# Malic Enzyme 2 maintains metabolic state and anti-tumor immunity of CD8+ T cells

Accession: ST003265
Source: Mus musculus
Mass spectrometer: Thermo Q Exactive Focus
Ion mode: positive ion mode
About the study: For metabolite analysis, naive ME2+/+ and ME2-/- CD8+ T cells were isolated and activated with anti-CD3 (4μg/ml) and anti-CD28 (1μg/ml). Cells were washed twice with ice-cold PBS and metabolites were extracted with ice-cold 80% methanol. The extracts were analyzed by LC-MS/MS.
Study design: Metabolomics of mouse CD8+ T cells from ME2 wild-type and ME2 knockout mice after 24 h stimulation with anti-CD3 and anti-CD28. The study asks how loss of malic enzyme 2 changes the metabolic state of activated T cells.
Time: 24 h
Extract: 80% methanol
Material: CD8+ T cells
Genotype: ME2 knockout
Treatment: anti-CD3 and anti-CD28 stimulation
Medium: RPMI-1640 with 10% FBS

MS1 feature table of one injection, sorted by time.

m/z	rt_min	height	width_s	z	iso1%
430.162	13.82	2.7e5	43	-	-
260.055	13.82	2.3e5	8	-	-
171.088	13.82	2.0e5	5	-	-
384.089	13.82	1.8e5	5	-	-
251.070	13.82	1.7e5	5	-	-
283.021	13.82	1.6e5	8	-	-
188.023	13.82	1.5e5	5	-	-
368.042	13.82	1.4e5	18	-	-
176.040	13.82	1.2e5	7	-	-
296.066	13.82	1.1e5	13	-	-
185.032	13.84	1.7e6	10	-	-
155.043	13.84	7.3e5	15	-	-
666.132	13.84	5.8e5	5	-	-
177.025	13.84	4.8e5	14	-	-
176.092	13.84	2.3e5	11	-	-
346.060	13.84	2.0e5	10	-	-
225.016	13.84	1.9e5	8	-	-
406.132	13.84	1.8e5	10	-	-
362.025	13.84	1.5e5	12	-	-
305.003	13.84	1.3e5	13	-	-
124.087	13.84	1.1e5	12	-	-
200.023	13.87	2.3e6	66	-	-
104.071	13.87	1.5e6	12	-	-
365.105	13.87	8.5e5	11	1	14
175.108	13.87	6.0e5	8	-	-
241.049	13.87	2.5e5	6	-	-
151.096	13.87	2.4e5	80	-	-
75.100	13.87	2.0e5	78	-	-
261.039	13.87	1.9e5	10	-	-
340.043	13.87	1.8e5	17	-	-
339.059	13.87	1.5e5	6	-	-
171.017	13.87	1.4e5	5	-	-
216.063	13.87	1.2e5	15	-	-
148.080	13.89	1.8e6	5	-	-
152.032	13.89	1.7e6	12	-	-
151.048	13.89	1.7e6	12	-	-
102.055	13.89	1.6e6	4	-	-
156.102	13.89	1.4e6	6	-	-
131.053	13.89	1.3e6	5	-	-
149.023	13.89	1.0e6	86	-	-
328.057	13.89	5.6e5	13	-	-
353.074	13.89	5.4e5	5	-	-
158.996	13.89	5.2e5	50	-	-
226.050	13.89	4.7e5	10	-	-
315.127	13.89	4.5e5	6	-	-
355.011	13.89	4.4e5	5	-	-
333.086	13.89	4.3e5	18	-	-
182.190	13.89	4.3e5	127	-	-
184.045	13.89	4.1e5	53	-	-
341.027	13.89	2.9e5	4	-	-
359.091	13.89	2.8e5	5	-	-
357.008	13.89	2.5e5	5	-	-
307.079	13.89	2.4e5	15	-	-
113.107	13.89	1.6e5	14	-	-
317.077	13.89	1.5e5	9	-	-
332.077	13.91	1.9e6	6	-	-
192.024	13.91	1.6e6	6	-	-
171.149	13.91	1.1e6	90	-	-
354.058	13.91	8.2e5	5	-	-
101.071	13.91	7.1e5	9	-	-
178.993	13.91	6.9e5	6	-	-
245.044	13.91	6.7e5	9	-	-
355.042	13.91	6.2e5	6	-	-
331.092	13.91	5.9e5	6	-	-
131.118	13.91	5.5e5	11	-	-
319.045	13.91	4.9e5	10	-	-
360.075	13.91	4.3e5	5	-	-
174.185	13.91	4.2e5	94	-	-
345.084	13.91	3.8e5	13	-	-
536.071	13.91	3.7e5	5	-	-
342.011	13.91	3.5e5	6	-	-
149.081	13.91	3.5e5	5	-	-
205.086	13.91	3.4e5	110	-	-
115.123	13.91	3.0e5	76	-	-
349.117	13.91	2.6e5	5	-	-
118.123	13.91	2.6e5	70	-	-
290.135	13.91	2.5e5	5	-	-
201.026	13.91	2.0e5	35	-	-
203.034	13.91	1.9e5	9	-	-
268.010	13.91	1.8e5	6	-	-
239.149	13.91	1.7e5	10	-	-
133.134	13.91	1.7e5	79	-	-
201.123	13.91	1.6e5	5	-	-
381.080	13.91	1.6e5	10	-	-
119.086	13.91	1.5e5	31	-	-
333.060	13.93	2.3e6	5	-	-
227.034	13.93	2.2e6	6	-	-
493.091	13.93	1.9e6	6	-	-
170.042	13.93	1.2e6	6	-	-
374.037	13.93	1.1e6	6	-	-
320.029	13.93	1.1e6	5	-	-
492.107	13.93	1.0e6	6	-	-
659.140	13.93	1.0e6	4	-	-
85.048	13.93	9.2e5	6	-	-
515.073	13.93	7.6e5	5	-	-
214.002	13.93	7.5e5	9	-	-
246.028	13.93	7.4e5	6	-	-
232.997	13.93	6.3e5	8	-	-
514.089	13.93	5.5e5	6	-	-
114.091	13.93	4.9e5	143	-	-
